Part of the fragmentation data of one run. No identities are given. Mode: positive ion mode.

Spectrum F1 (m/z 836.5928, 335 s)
very strong at m/z 778.539, 836.604.
medium at m/z 184.073, 429.376, 818.601.
weak at m/z 165.090, 777.454.

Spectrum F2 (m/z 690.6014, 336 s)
very strong at m/z 184.073.
strong at m/z 185.076.
medium at m/z 672.550.
weak at m/z 124.999, 688.366.

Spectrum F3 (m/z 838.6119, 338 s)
very strong at m/z 780.553.
strong at m/z 838.612.
medium at m/z 184.073.
weak at m/z 578.523, 578.547, 807.496, 820.608.

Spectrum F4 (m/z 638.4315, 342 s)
very strong at m/z 621.310.
strong at m/z 638.434.
medium at m/z 453.126, 509.182, 565.247.
weak at m/z 88.113, 215.142, 223.051, 271.208, 279.113, 335.167, 335.182, 619.331.

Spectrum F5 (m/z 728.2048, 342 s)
very strong at m/z 184.073.
medium at m/z 185.076, 710.576.
weak at m/z 124.999, 219.172, 709.562, 728.209.

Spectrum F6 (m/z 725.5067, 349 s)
very strong at m/z 542.491, 666.484.
weak at m/z 723.248.

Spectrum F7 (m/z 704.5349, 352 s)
very strong at m/z 184.072.
strong at m/z 185.075.
medium at m/z 124.999, 686.567, 702.332.
weak at m/z 86.097, 166.062, 503.501, 627.493.

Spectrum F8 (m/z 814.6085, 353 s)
very strong at m/z 756.554.
strong at m/z 814.599.
medium at m/z 184.073.
weak at m/z 755.456.

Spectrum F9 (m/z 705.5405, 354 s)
very strong at m/z 184.073, 185.076.
strong at m/z 186.078.
medium at m/z 687.571, 703.331.
weak at m/z 86.098, 125.000.

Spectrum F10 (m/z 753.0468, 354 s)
very strong at m/z 703.575, 725.559.
strong at m/z 184.073, 666.487, 743.465, 753.051.
medium at m/z 542.501, 619.475, 704.569, 726.590.
weak at m/z 146.980, 478.339, 542.474, 543.513, 569.482, 619.450, 666.446, 693.441, 704.541, 726.533, 726.560.

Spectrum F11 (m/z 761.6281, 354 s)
very strong at m/z 703.575.
strong at m/z 184.073, 761.622.

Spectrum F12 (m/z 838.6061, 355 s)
very strong at m/z 780.554.
strong at m/z 838.605.
medium at m/z 184.073.

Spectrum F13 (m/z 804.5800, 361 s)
very strong at m/z 621.486, 745.479.
medium at m/z 146.982, 599.505, 801.983.
weak at m/z 184.073, 465.239, 746.562.

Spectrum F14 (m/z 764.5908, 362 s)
very strong at m/z 623.505.
strong at m/z 706.538.
medium at m/z 184.072, 337.274.
weak at m/z 579.534, 621.508, 725.557, 762.083.

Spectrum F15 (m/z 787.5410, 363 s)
very strong at m/z 729.587.
strong at m/z 184.073.
medium at m/z 185.078, 186.078, 646.493, 727.551, 744.468.
weak at m/z 164.009, 187.079, 502.331, 599.510, 604.464, 604.502, 623.506, 624.505, 744.444, 751.567, 766.544, 768.546, 769.522, 769.585, 785.561.

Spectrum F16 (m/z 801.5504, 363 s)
very strong at m/z 801.554.
medium at m/z 184.073, 219.174, 502.330, 798.561.
weak at m/z 599.508, 616.521, 618.521, 618.550, 621.483, 661.430, 664.272, 739.489, 742.511, 745.492, 784.509, 784.539, 799.544.

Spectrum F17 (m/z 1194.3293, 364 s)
very strong at m/z 1194.327.
strong at m/z 804.550.
medium at m/z 745.474, 751.579, 778.535, 802.530, 828.548.
weak at m/z 621.476, 621.492, 622.492, 645.477, 719.480, 725.530, 725.560, 725.575, 726.542, 726.570, 730.612, 743.435, 743.469, 746.461, 752.561, 752.596, 766.536, 769.501, 779.541, 799.562, 803.540, 804.625, 805.541, 805.575, 806.562, 820.550, 829.522, 829.560, 855.573.

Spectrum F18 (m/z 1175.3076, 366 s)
very strong at m/z 1175.311.
medium at m/z 725.550, 751.583, 752.586, 778.517, 778.548, 804.557.
weak at m/z 184.067, 692.506, 719.459, 751.527, 753.573, 766.540, 766.553, 769.446, 782.541, 783.596, 788.581, 790.541, 802.497, 802.529, 804.515, 804.590, 805.530, 805.550, 805.580, 806.577, 816.529, 816.570, 828.526, 828.549, 828.571, 832.572, 1158.605, 1158.651, 1166.717.

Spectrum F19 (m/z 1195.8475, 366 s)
very strong at m/z 1195.832.
strong at m/z 804.559, 805.559.
medium at m/z 751.574, 780.535.
weak at m/z 599.498, 621.478, 728.520, 729.581, 745.454, 745.488, 746.488, 752.543, 752.580, 757.542, 778.507, 778.528, 778.565, 779.535, 779.561, 780.566, 782.561, 782.592, 782.614, 783.591, 794.518, 802.545, 803.520, 803.564, 806.564, 807.559, 828.551, 828.578, 829.592, 830.535, 1133.796.

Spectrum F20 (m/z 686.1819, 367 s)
very strong at m/z 355.070, 686.183.
strong at m/z 281.050, 371.100.
medium at m/z 223.063, 266.998, 297.082, 429.088.
weak at m/z 207.032, 225.042, 279.158, 341.017, 373.080, 391.287, 445.121, 447.097, 669.153.

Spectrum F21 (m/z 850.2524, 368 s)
very strong at m/z 355.070, 371.102, 850.250.
strong at m/z 429.089, 445.120, 815.215.
medium at m/z 223.063, 266.999, 281.052, 297.082, 341.018, 503.107, 519.139, 577.127.
weak at m/z 147.065, 149.044, 207.032, 221.083, 295.103, 326.967, 389.111, 415.035, 463.131, 593.157, 799.183, 847.542.

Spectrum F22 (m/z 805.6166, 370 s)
very strong at m/z 184.073.
strong at m/z 622.490, 746.480, 782.569.
medium at m/z 621.481, 745.479.
weak at m/z 645.486, 787.605.

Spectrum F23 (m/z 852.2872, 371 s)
very strong at m/z 355.070, 356.072, 357.068, 371.102, 373.099, 447.114, 817.212.
strong at m/z 281.052, 341.017, 372.103, 429.089, 431.086, 445.121, 446.121.
medium at m/z 223.064, 266.999, 268.994, 282.051, 283.049, 297.083, 299.084, 342.019, 343.016, 430.092, 503.107, 504.109, 505.108, 521.133, 579.124.
weak at m/z 221.085, 225.060, 267.998, 298.086, 415.039, 519.138, 520.143.

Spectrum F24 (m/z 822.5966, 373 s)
very strong at m/z 822.591.
medium at m/z 184.072, 764.558.
weak at m/z 185.079, 740.585, 763.456, 770.462, 815.557, 816.564, 819.972.

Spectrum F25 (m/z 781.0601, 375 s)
very strong at m/z 184.073.
strong at m/z 597.481, 721.483, 781.055.
medium at m/z 575.503, 598.493, 722.480, 732.553, 754.535, 755.553, 758.577, 759.581.
weak at m/z 124.999, 146.981, 185.078, 478.325, 550.327, 576.518, 621.480, 733.580, 760.566, 769.473.

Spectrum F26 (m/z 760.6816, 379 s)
very strong at m/z 184.073, 185.075.
strong at m/z 186.077.
medium at m/z 125.000, 758.154.
weak at m/z 86.098, 497.344, 498.349.

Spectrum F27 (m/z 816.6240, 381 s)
very strong at m/z 758.570.
strong at m/z 816.617.
medium at m/z 184.072.

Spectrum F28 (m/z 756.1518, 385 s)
very strong at m/z 184.072.
weak at m/z 124.998, 185.074, 600.510, 754.126.

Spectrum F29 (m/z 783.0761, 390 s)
very strong at m/z 184.073.
medium at m/z 758.566, 780.552.
weak at m/z 86.098, 125.000, 185.076, 759.574, 780.075, 781.554, 783.067.

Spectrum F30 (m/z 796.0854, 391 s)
very strong at m/z 184.073, 784.584, 785.588.
medium at m/z 579.537, 580.536, 623.497, 624.501, 747.496, 790.573.
weak at m/z 748.504.

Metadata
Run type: pooled QC
Method: positive mode QTOF
Project: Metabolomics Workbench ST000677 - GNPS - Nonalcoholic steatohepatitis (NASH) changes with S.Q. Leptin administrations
